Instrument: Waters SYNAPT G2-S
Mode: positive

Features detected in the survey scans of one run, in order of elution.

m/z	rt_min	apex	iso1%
531.256	13.27	4.6e3	29
216.923	13.27	4.2e3	-
124.087	13.35	2.7e4	-
118.087	13.35	2.5e4	-
230.140	13.35	7.0e3	-
429.318	13.35	5.9e3	-
473.345	13.35	4.9e3	-
619.308	13.35	4.7e3	-
575.283	13.35	4.1e3	-
165.113	13.35	4.1e3	-
131.930	13.46	3.6e3	-
113.964	13.68	1.7e4	-
137.988	13.73	1.1e4	8
190.933	13.81	5.9e3	-
141.959	13.81	3.1e3	-
